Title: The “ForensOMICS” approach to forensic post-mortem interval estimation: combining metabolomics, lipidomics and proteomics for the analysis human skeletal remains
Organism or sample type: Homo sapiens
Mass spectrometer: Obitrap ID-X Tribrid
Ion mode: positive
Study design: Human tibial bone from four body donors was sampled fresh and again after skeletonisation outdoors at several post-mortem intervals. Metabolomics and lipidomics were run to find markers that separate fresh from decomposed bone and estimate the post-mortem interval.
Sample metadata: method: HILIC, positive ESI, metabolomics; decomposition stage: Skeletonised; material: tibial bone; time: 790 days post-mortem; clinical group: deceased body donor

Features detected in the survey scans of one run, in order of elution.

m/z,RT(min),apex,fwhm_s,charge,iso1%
317.258,2.53,1.4e5,2,-,-
199.107,2.53,1.3e5,9,-,-
357.144,2.53,1.3e5,3,-,-
245.149,2.53,1.1e5,5,-,-
374.326,2.53,1.0e5,2,-,-
678.506,2.53,9.2e4,3,-,-
178.159,2.53,9.1e4,3,-,-
214.180,2.53,7.8e4,4,-,-
108.055,2.53,7.1e4,4,-,-
367.197,2.53,6.7e4,6,-,-
181.133,2.53,6.6e4,5,-,-
430.264,2.53,6.6e4,8,-,-
776.577,2.54,2.2e5,5,1,62
260.123,2.54,1.2e5,3,-,-
172.096,2.55,2.7e5,5,-,-
660.467,2.55,2.6e5,2,1,52
272.258,2.55,2.6e5,3,-,-
500.307,2.55,2.3e5,3,-,-
266.111,2.55,2.1e5,4,-,-
666.424,2.55,2.1e5,4,-,-
282.105,2.55,1.6e5,3,-,-
607.422,2.55,1.6e5,3,-,-
167.081,2.55,1.5e5,4,-,-
280.165,2.55,1.4e5,3,-,-
378.166,2.55,1.3e5,3,-,-
177.102,2.55,1.3e5,4,-,-
427.356,2.55,1.2e5,2,-,-
184.108,2.55,1.1e5,8,-,-
253.154,2.55,1.0e5,2,-,-
278.140,2.55,9.7e4,3,-,-
318.227,2.55,9.5e4,4,-,-
306.242,2.55,8.8e4,2,-,-
318.300,2.55,8.8e4,3,-,-
242.113,2.55,8.3e4,3,-,-
327.165,2.55,6.9e4,3,-,-
825.515,2.56,3.4e5,5,-,-
817.503,2.56,1.2e5,5,-,-
111.055,2.56,1.2e5,5,-,-
365.181,2.56,1.0e5,3,-,-
269.149,2.56,9.5e4,6,-,-
267.170,2.56,8.9e4,4,-,-
366.163,2.57,2.2e5,5,-,-
329.315,2.57,1.5e5,3,-,-
243.133,2.58,2.6e5,3,-,-
450.321,2.58,6.8e4,2,-,-
245.113,2.59,3.0e5,4,-,-
308.121,2.59,2.9e5,3,-,-
816.500,2.59,2.4e5,5,2,110
252.131,2.59,2.3e5,5,-,-
241.118,2.59,2.3e5,4,-,-
163.050,2.59,2.3e5,4,-,-
213.123,2.59,2.2e5,7,-,-
277.104,2.59,2.0e5,4,-,-
259.128,2.59,1.8e5,3,-,-
181.060,2.59,1.7e5,4,-,-
372.259,2.59,1.6e5,4,-,-
525.287,2.59,1.5e5,3,-,-
393.175,2.59,1.3e5,3,-,-
481.261,2.59,1.3e5,6,1,37
342.166,2.59,1.2e5,6,-,-
297.201,2.59,1.2e5,4,-,-
166.086,2.59,1.1e5,6,-,-
297.242,2.59,9.4e4,2,-,-
141.102,2.59,9.4e4,2,-,-
459.280,2.59,9.0e4,6,-,-
208.096,2.59,8.9e4,3,-,-
400.255,2.59,8.7e4,2,-,-
562.342,2.59,8.2e4,5,-,-
328.266,2.59,8.0e4,60,-,-
643.552,2.59,7.5e4,2,-,-
790.555,2.59,6.4e4,3,-,-
326.217,2.60,3.3e5,3,-,-
290.268,2.60,2.8e5,3,-,-
233.078,2.60,2.2e5,4,-,-
281.110,2.60,1.5e5,4,-,-
278.211,2.60,1.0e5,3,-,-
241.183,2.60,1.0e5,3,-,-
155.081,2.60,9.8e4,4,-,-
129.102,2.60,9.8e4,5,-,-
401.239,2.61,1.7e5,7,-,-
712.006,2.61,3.4e5,3,-,-
582.371,2.61,2.4e5,2,-,-
298.273,2.61,2.3e5,2,-,-
550.417,2.61,2.2e5,4,-,-
548.391,2.61,2.2e5,6,-,-
141.066,2.61,1.9e5,3,-,-
152.070,2.61,1.8e5,2,-,-
379.249,2.62,3.3e5,3,-,-
392.749,2.62,3.1e5,2,2,47
370.736,2.62,2.9e5,3,-,-
115.086,2.62,2.2e5,3,-,-
444.368,2.62,1.5e5,3,-,-
570.456,2.62,1.5e5,5,-,-
274.273,2.62,1.5e5,4,-,-
107.070,2.62,1.3e5,4,-,-
296.103,2.62,1.2e5,3,-,-
139.086,2.62,1.2e5,11,-,-
164.143,2.62,1.2e5,3,-,-
309.226,2.62,1.0e5,15,-,-
423.221,2.62,1.0e5,6,-,-
